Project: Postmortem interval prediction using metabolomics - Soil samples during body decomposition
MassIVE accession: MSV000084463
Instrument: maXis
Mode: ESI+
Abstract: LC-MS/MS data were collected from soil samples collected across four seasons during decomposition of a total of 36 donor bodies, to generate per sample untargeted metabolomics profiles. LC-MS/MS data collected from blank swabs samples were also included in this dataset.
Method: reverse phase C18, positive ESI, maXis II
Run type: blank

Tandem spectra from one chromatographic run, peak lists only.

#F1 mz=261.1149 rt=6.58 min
m/z 164.104;15 243.118;18 261.112;100.

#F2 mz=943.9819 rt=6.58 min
m/z 119.090;72 210.137;90 211.140;94 282.164;55 337.073;63 337.115;69 337.314;27 339.113;22 366.139;100 395.058;81 423.110;27 437.273;51 446.975;94 447.291;70 585.772;90 626.984;48 631.188;54 748.288;34 935.042;60 940.243;24.

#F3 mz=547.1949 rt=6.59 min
m/z 231.102;8 233.080;23 234.064;3 323.324;2 337.039;19 337.106;100 338.102;23 338.656;2 343.207;3 365.085;5 512.086;7 545.340;3.

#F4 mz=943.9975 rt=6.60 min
m/z 180.896;49 222.116;19 255.059;46 291.126;48 314.267;18 330.112;12 337.114;100 340.394;49 364.174;33 441.018;66 461.123;18 518.945;20 593.188;48 604.440;29 745.255;21.

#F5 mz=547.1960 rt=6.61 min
m/z 233.030;15 233.053;10 233.083;19 300.885;6 311.967;3 337.103;100 338.088;9 338.116;17 339.001;6 339.125;10 340.121;9 341.940;8 343.303;3 409.050;4 478.965;3 481.031;4 492.852;5 501.728;3 545.406;8.

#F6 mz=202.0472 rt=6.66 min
m/z 200.976;13 201.081;7 201.188;12 202.049;100 202.163;16.

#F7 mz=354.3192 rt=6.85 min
m/z 98.047;5 99.065;4 101.050;5 115.036;3 117.077;5 131.082;4 149.106;3 173.091;4 188.150;4 191.102;3 230.134;3 233.069;3 241.068;3 251.265;5 289.361;3 313.286;15 314.278;4 314.304;6 329.287;3 331.200;7 331.260;5 331.302;90 332.309;20 333.269;5 333.318;6 349.322;6 350.327;5 354.319;100.

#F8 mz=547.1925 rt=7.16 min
m/z 79.904;3 109.103;13 133.964;7 176.989;12 233.076;29 332.231;5 336.156;6 337.108;100 338.044;6 338.101;16 342.828;7 349.307;6 365.132;10 374.816;3 443.375;3 445.068;9 531.372;4 545.397;5.

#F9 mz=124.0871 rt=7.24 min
m/z 120.028;3 124.088;100.

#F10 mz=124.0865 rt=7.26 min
m/z 123.081;20 124.087;100 124.188;10.

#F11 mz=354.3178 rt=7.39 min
m/z 79.007;3 95.021;3 97.101;2 99.062;3 101.058;3 117.074;2 131.086;5 135.089;3 139.067;3 147.076;3 156.166;2 222.052;4 225.203;2 235.255;2 267.263;2 294.266;2 313.297;17 331.235;4 331.303;88 332.231;2 332.309;30 333.298;8 338.273;3 349.298;6 349.325;6 350.317;4 351.327;3 354.315;100.

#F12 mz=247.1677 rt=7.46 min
m/z 124.088;100 125.095;7 233.170;8 247.165;57.

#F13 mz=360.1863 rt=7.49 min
m/z 105.023;18 105.098;8 163.073;100 163.114;5 164.082;24 165.083;5 186.134;6 301.956;13 310.834;6 339.218;14 341.266;9 344.149;9.

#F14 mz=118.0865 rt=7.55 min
m/z 104.694;11 118.087;100.

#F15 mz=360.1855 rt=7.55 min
m/z 105.031;15 157.843;3 163.077;100 163.114;3 197.017;13 197.210;3 311.242;3 313.197;6.

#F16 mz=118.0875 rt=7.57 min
m/z 118.055;14 118.086;100.

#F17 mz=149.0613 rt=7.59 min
m/z 105.033;27 149.060;100.

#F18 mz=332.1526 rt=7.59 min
m/z 149.029;8 149.061;100 150.062;8 151.953;5 189.118;10 247.173;7 251.839;3 313.188;3 313.277;6 314.253;10.

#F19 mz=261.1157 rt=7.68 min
m/z 186.857;3 188.138;8 211.146;3 213.199;3 261.113;100.

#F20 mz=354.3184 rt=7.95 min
m/z 79.020;2 97.044;3 109.055;3 111.116;2 113.081;4 114.083;3 117.073;6 123.112;2 131.085;2 131.100;2 133.103;3 135.088;2 163.104;3 253.221;2 253.301;3 303.280;4 313.294;34 314.156;2 314.268;2 314.301;6 315.299;5 331.187;5 331.302;86 332.309;28 333.249;2 349.320;7 350.299;2 354.318;100.

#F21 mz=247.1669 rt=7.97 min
m/z 122.033;5 124.088;100 206.142;19 221.181;16.

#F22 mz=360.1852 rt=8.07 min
m/z 105.038;11 163.074;100 164.080;16 196.191;4 299.229;11 303.175;3 304.141;3 319.253;12 358.144;8 358.278;11.

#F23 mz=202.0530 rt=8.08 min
m/z 162.112;14 202.052;100.

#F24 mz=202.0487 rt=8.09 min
m/z 84.940;9 160.953;13 202.050;100.

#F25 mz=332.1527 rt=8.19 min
m/z 105.031;6 114.041;3 130.112;3 149.060;100 150.061;11 161.041;13 199.237;3 276.100;9 290.250;7 303.090;5 313.292;5 315.106;9 330.342;9 330.375;3.

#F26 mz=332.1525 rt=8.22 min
m/z 101.045;16 105.039;15 127.114;6 149.026;11 149.061;100 150.064;32 172.032;17 232.818;6 313.315;15 330.237;12.

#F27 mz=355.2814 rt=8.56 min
m/z 222.050;16 224.958;3 231.217;8 313.270;6 314.283;7 352.913;3 353.079;4 353.167;15 353.218;6 353.299;8 355.283;100.

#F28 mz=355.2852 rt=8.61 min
m/z 111.064;6 147.076;9 149.017;3 217.090;12 240.081;6 277.210;5 310.301;5 313.010;4 317.204;9 331.281;11 331.312;7 336.330;6 338.345;5 353.264;7 355.286;100.

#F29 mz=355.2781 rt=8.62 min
m/z 258.192;70 267.096;71 287.153;74 306.075;26 307.129;70 331.275;61 332.720;24 336.303;57 338.314;69 353.204;100 353.243;66 353.275;51.

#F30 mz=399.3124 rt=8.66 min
m/z 128.104;36 278.036;100 278.882;36 330.995;92 332.672;38 337.046;62 337.090;96 337.117;86 338.100;84 354.972;88 361.363;38 397.271;80.

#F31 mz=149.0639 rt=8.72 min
m/z 105.033;22 137.348;5 149.063;100.

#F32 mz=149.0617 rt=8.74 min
m/z 105.031;34 124.973;14 149.061;100.

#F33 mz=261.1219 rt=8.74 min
m/z 128.076;100 178.784;37 253.803;21.

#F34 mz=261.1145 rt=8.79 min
m/z 128.073;100 145.031;72 246.027;51.

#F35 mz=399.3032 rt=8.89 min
m/z 129.899;23 181.070;35 188.865;25 219.033;39 235.100;55 271.082;66 323.217;18 337.099;100 337.250;47 338.089;42 397.207;47 397.306;16.

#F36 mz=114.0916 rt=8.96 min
m/z 92.558;3 106.248;3 114.091;100.

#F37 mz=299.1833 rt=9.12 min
m/z 109.105;19 177.066;5 199.132;16 225.978;8 252.205;18 253.178;17 283.184;12 299.179;100.

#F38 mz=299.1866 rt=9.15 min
m/z 109.091;13 146.930;11 160.114;2 163.115;13 192.097;7 253.180;10 279.223;9 280.242;15 283.035;12 299.186;100.

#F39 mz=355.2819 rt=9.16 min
m/z 131.084;66 175.072;63 177.105;65 188.905;20 211.059;32 211.130;77 242.800;28 260.269;28 282.043;63 289.182;28 291.988;29 318.219;43 353.289;100.

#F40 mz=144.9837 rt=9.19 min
m/z 78.103;16 121.958;100 131.965;65 132.958;39.

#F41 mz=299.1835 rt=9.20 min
m/z 178.101;38 196.134;90 214.078;68 253.178;63 257.208;93 279.237;20 285.182;100.

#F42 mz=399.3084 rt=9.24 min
m/z 85.081;9 93.028;4 127.076;15 166.034;4 169.163;8 181.091;9 202.120;3 224.778;4 233.088;10 296.845;20 299.143;13 338.105;4 338.329;8 381.433;4 397.330;9 399.305;100.

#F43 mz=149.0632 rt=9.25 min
m/z 105.033;100.

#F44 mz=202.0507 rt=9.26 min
m/z 132.006;18 158.948;6 160.944;15 177.960;13 202.049;100.

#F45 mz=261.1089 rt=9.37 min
m/z 97.069;81 135.003;29 225.160;100 258.246;68 259.231;100.

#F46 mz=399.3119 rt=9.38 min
m/z 267.125;15 299.146;28 337.099;100 397.290;35.

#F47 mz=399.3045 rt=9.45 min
m/z 152.884;5 158.985;4 161.088;8 275.972;5 324.926;5 337.071;25 338.110;12 339.333;10 375.457;4 381.335;11 397.335;7 399.309;100.

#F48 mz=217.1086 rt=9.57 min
m/z 86.044;28 114.930;62 183.102;100.

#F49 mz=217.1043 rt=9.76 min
m/z 80.953;18 174.961;8 201.108;16 217.100;100.

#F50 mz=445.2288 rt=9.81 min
m/z 132.096;10 148.162;4 179.065;8 186.118;2 233.051;17 259.046;21 275.046;11 315.075;8 315.098;11 316.107;10 333.112;7 343.168;9 345.211;7 389.109;10 389.166;19 389.663;3 390.127;7 390.178;8 443.227;5 443.323;29 445.233;100.

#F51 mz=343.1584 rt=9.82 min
m/z 91.052;8 105.027;12 163.075;100 164.067;8 251.915;8 278.898;6 281.827;3 324.157;6 325.205;6 341.216;9 341.253;14.

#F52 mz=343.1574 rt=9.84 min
m/z 105.034;29 138.092;13 163.051;27 163.079;100 163.166;4 164.066;17 164.081;20 309.222;14 323.265;16 341.249;22.

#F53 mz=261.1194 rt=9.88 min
m/z 141.870;4 175.996;4 209.129;4 245.209;13 254.124;4 259.108;4 261.122;100.

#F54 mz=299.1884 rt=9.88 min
m/z 213.105;100.
